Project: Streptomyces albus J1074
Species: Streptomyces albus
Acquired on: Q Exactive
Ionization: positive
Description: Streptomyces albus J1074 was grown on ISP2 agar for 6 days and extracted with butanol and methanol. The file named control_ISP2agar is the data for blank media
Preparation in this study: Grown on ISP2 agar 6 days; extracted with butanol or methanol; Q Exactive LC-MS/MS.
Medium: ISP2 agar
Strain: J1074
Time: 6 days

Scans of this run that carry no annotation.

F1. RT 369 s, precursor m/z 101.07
83.0498;100
89.0025;68
101.0713;50
90.0012;29
98.0077;17
99.0065;6
84.0890;5

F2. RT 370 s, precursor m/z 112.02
89.0024;100
98.0076;32
88.0047;6

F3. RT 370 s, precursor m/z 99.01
87.0046;100
88.0047;49
81.0705;25
97.0100;15
90.9481;13
96.0097;5

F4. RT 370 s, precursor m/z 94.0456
82.0144;100
80.0349;32
83.0152;5

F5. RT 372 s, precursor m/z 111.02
88.0047;100
97.0099;30
87.0045;9

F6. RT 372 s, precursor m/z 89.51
87.0045;100

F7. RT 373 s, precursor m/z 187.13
88.0220;100
187.1263;63
116.9518;26
84.9603;19
83.0860;17
119.9754;15
117.9597;15
159.0076;14
163.9398;11
118.9676;6
163.9086;5
163.9651;4
101.0602;4

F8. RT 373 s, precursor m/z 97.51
86.0070;100
88.9527;16

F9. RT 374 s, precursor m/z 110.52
87.0046;100
88.0047;35
97.0099;11
96.0098;4
90.9482;4

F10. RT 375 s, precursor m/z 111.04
88.0047;100
97.0099;29
87.0046;7

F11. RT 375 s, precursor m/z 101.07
83.0497;100
89.0024;73
101.0713;69
98.0075;30
90.0014;8

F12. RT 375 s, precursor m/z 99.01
87.0045;100
88.0047;48
81.0704;26
90.9481;13
97.0099;12
96.0096;6

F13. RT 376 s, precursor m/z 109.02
86.0069;100
81.0703;9
95.0123;6

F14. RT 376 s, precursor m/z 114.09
114.0916;100
90.9482;73
91.0013;10
96.0813;6

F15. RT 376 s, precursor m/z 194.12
194.1173;100
135.0440;41
170.9730;16
141.9702;12
107.0493;3

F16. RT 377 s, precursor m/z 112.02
89.0024;100
98.0076;37
88.0048;8

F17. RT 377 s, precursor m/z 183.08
113.9639;100
105.0338;85
141.9585;34
183.0804;22
159.9689;18
131.9742;18
155.9747;10
90.9480;8
177.9565;7
97.9694;5
130.9663;4

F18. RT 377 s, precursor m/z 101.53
88.0236;100
83.0496;47
90.0011;38
99.0063;11

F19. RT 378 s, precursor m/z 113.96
90.9481;100
113.9639;62
91.0015;23
96.0810;9
108.9585;7

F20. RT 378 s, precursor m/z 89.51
87.0045;100

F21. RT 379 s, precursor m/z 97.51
86.0069;100
88.9529;8

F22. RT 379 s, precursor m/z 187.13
88.0220;100
187.1262;67
116.9521;25
118.9675;19
119.9753;18
84.9603;17
83.0861;15
117.9597;13
134.9624;11
105.9350;5
163.9080;5
159.0072;4
111.0444;4

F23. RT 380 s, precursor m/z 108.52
86.0069;100
85.0073;16
81.0704;12

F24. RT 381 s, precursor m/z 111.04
88.0047;100
97.0099;38
87.0046;6

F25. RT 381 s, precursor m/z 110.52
87.0045;100
88.0047;43
97.0099;10
90.9481;4

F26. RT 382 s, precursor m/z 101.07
83.0497;100
89.0024;91
101.0714;79
90.0013;34
98.0075;29
84.0895;5

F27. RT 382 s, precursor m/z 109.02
86.0069;100
81.0703;11
95.0121;6

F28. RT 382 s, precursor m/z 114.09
114.0915;100
90.9481;70
91.0014;10
96.0813;5
108.9582;4

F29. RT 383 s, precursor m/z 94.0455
82.0143;100
80.0349;27
83.0152;4

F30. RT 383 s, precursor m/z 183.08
113.9638;100
105.0338;78
141.9584;37
183.0803;23
159.9690;19
131.9741;18
155.9743;9
90.9482;7
177.9555;6
148.9766;5
130.9664;4
102.9484;4

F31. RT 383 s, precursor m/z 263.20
149.1322;100
81.0704;57
121.1013;55
263.2023;46
95.0859;44
135.1167;40
107.0856;38
93.0702;30
109.1014;29
85.0653;23
147.1166;21
127.0754;21
123.1167;20
163.1484;19
167.1064;17
203.1793;15
109.0648;9
133.1012;9
189.1263;8
245.1907;8
207.1370;8
227.1800;8
119.0857;7
175.1112;7
97.1016;7
137.1324;7
83.0862;6
179.1062;6

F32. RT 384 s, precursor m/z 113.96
90.9481;100
113.9639;79
91.0015;33
100.0063;13
96.0811;9

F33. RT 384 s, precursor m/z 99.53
88.0047;100
97.0099;42
81.0704;11
83.0861;5
87.0044;4

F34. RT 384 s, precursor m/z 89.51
87.0045;100

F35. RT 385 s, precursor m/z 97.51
86.0069;100
88.9529;7
90.9482;6

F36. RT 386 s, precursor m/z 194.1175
194.1173;100
135.0439;32
141.9699;11
170.9733;10

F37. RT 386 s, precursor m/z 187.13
88.0221;100
187.1265;77
116.9518;38
118.9675;21
119.9753;19
117.9598;17
83.0861;16
84.9602;12
159.0073;11
177.0186;6
105.9356;5
142.0679;5
134.9619;5
163.9654;5
141.9840;5
145.1442;4

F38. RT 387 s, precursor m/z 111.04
88.0048;100
97.0100;29
87.0046;6

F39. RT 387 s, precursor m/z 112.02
89.0024;100
98.0076;33

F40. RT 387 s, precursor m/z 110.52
87.0046;100
88.0047;45
97.0099;12
96.0098;5
90.9481;5

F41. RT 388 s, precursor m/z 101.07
83.0497;100
101.0714;79
89.0024;66
98.0078;33
90.0013;20
84.0896;17
99.0066;4

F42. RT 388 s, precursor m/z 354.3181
95.0163;100
117.0732;89
131.0888;83
93.0370;64
147.0834;31
145.1041;20
313.2904;10
121.0679;10
331.3027;10
135.0835;9
107.0524;9
149.0989;8
113.0786;8
85.1014;7
99.0620;5
163.1151;5
128.8433;5
297.3632;5
97.1017;5
83.0858;5

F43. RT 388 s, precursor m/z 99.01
87.0045;100
88.0047;63
81.0704;24
97.0099;17
90.9481;15
96.0095;6

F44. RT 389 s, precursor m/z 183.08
113.9639;100
105.0338;89
141.9586;37
183.0805;22
159.9690;19
131.9742;19
155.9749;12
90.9481;8
177.9559;6
97.9692;5
148.9768;4

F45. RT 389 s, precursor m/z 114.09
114.0915;100
90.9481;71
91.0014;6
96.0812;4
108.9585;4

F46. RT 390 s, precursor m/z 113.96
90.9481;100
113.9639;63
91.0012;15
96.0812;9
81.9962;6
91.0577;4
100.0061;4

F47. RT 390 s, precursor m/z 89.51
87.0045;100

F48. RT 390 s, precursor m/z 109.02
86.0069;100
81.0703;10
95.0121;7

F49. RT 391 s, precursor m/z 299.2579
95.0860;100
81.0704;100
97.1015;96
83.0861;94
109.1016;76
141.1272;70
123.1170;65
258.2786;55
85.1018;38
111.1171;38
299.2574;36
161.1325;32
245.2266;31
107.0859;29
133.1011;28
163.1486;25
99.0807;25
137.1320;24
263.2367;24
147.1162;23
93.0704;14
135.1166;14
119.0855;13
113.0964;13
175.1481;12
149.1322;10
151.1484;8
121.1012;8

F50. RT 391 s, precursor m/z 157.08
157.0835;100
115.9644;77
133.9746;11
139.1111;5
97.0653;5
111.0809;3

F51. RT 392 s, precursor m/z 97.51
86.0069;100
88.9526;13
